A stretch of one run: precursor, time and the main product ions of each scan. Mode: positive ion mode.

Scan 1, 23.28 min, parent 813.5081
62.982,0.04
104.992,0.04
531.252,0.03
813.508,1.00

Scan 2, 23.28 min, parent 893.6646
827.707,0.07
828.713,0.03
891.651,0.35
893.666,1.00

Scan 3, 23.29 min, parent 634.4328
226.951,0.03
634.432,1.00

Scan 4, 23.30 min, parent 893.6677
827.707,0.07
828.714,0.03
891.651,0.43
893.666,1.00

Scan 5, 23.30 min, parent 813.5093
62.982,0.03
104.992,0.06
531.254,0.06
813.508,1.00

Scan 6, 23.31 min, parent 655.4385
653.425,0.02
653.925,0.01
655.438,1.00

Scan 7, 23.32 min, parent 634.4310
90.976,0.01
226.951,0.01
634.433,1.00

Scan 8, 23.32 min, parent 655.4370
309.279,0.02
653.425,0.01
655.439,1.00

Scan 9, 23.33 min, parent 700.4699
90.977,0.02
226.952,0.03
633.425,0.04
633.928,0.03
634.431,0.03
634.935,0.04
698.459,0.02
700.471,1.00

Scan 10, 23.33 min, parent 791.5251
509.273,0.03
789.527,0.03
791.528,1.00

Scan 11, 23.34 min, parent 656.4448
655.439,0.44
655.940,0.37
656.446,1.00

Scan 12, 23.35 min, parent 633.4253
90.976,0.02
226.951,0.06
309.279,0.02
362.927,0.02
633.426,1.00

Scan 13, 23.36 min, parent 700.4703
226.952,0.03
633.423,0.03
633.927,0.02
634.432,0.02
665.452,0.03
698.457,0.03
700.470,1.00

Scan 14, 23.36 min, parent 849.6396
847.625,0.49
849.639,1.00

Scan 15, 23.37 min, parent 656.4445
309.277,0.01
656.444,1.00

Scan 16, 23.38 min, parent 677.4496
309.278,0.01
677.452,1.00

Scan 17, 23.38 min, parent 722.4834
655.438,0.04
655.941,0.03
656.445,0.08
656.948,0.05
657.447,0.03
720.467,0.02
722.484,1.00

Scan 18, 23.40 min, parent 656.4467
655.438,0.64
655.940,0.49
656.445,1.00
656.947,0.65

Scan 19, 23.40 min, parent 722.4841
655.439,0.03
655.940,0.03
656.445,0.05
656.949,0.04
720.467,0.03
720.972,0.02
722.485,1.00

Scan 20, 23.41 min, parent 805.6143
803.599,0.33
805.614,1.00

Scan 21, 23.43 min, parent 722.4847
655.439,0.02
687.464,0.03
720.471,0.03
720.972,0.02
722.486,1.00

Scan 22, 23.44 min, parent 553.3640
551.356,0.09
553.363,1.00

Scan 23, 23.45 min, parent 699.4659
226.952,0.02
309.280,0.02
323.258,0.01
699.465,1.00

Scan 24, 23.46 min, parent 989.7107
987.671,0.04
989.710,1.00

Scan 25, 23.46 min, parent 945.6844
813.507,0.03
945.684,1.00

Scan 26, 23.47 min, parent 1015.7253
227.199,0.01
733.467,0.01
734.474,0.01
805.490,0.01
813.509,0.01
815.549,0.01
945.687,0.01
1015.726,1.00

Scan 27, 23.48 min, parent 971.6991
689.444,0.01
771.522,0.01
971.700,1.00

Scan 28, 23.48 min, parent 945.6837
745.504,0.01
813.508,0.02
943.646,0.03
945.684,1.00

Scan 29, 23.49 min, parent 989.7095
987.674,0.14
989.710,1.00

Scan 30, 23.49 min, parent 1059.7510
777.496,0.02
778.497,0.01
849.519,0.01
859.572,0.02
860.578,0.01
989.703,0.01
990.711,0.01
1059.751,1.00

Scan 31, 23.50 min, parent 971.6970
689.442,0.01
771.522,0.01
971.698,1.00

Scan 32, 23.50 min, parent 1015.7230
733.468,0.01
734.471,0.01
805.489,0.01
815.547,0.01
1015.724,1.00

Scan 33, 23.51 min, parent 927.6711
645.415,0.01
927.672,1.00

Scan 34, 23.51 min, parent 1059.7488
577.318,0.01
777.496,0.03
778.497,0.01
849.517,0.01
859.573,0.02
860.577,0.01
863.528,0.01
1059.752,1.00

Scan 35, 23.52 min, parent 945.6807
813.509,0.02
943.646,0.24
945.683,1.00

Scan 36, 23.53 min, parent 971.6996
689.444,0.01
971.699,1.00

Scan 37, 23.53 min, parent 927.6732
645.418,0.01
927.674,1.00

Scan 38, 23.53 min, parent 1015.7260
733.470,0.02
734.471,0.01
805.491,0.01
815.547,0.01
1015.726,1.00

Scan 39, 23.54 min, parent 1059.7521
777.495,0.03
778.497,0.01
779.503,0.01
849.517,0.01
859.574,0.02
860.577,0.01
1059.751,1.00

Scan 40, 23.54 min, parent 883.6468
601.393,0.01
883.647,1.00

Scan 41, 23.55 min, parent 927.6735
645.418,0.01
927.673,1.00

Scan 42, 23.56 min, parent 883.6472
883.648,1.00

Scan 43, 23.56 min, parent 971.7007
689.443,0.01
761.464,0.01
771.521,0.01
971.700,1.00

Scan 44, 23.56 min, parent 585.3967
227.199,0.01
585.396,1.00

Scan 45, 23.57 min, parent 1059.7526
577.318,0.01
777.495,0.03
778.498,0.01
849.515,0.01
859.576,0.02
860.573,0.01
927.673,0.01
1057.719,0.01
1059.751,1.00

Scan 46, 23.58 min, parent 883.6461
883.647,1.00

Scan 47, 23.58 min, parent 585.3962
585.397,1.00

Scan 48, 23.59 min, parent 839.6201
839.621,1.00

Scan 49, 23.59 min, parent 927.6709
645.416,0.01
927.673,1.00

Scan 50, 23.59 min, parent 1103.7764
621.347,0.01
821.522,0.03
903.598,0.02
904.608,0.01
1103.777,1.00

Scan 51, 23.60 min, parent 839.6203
839.620,1.00

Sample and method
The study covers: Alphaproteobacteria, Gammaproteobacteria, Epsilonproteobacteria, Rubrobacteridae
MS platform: maXis
Extract: acetone extract of biomass
Material: bacterial cells
Method: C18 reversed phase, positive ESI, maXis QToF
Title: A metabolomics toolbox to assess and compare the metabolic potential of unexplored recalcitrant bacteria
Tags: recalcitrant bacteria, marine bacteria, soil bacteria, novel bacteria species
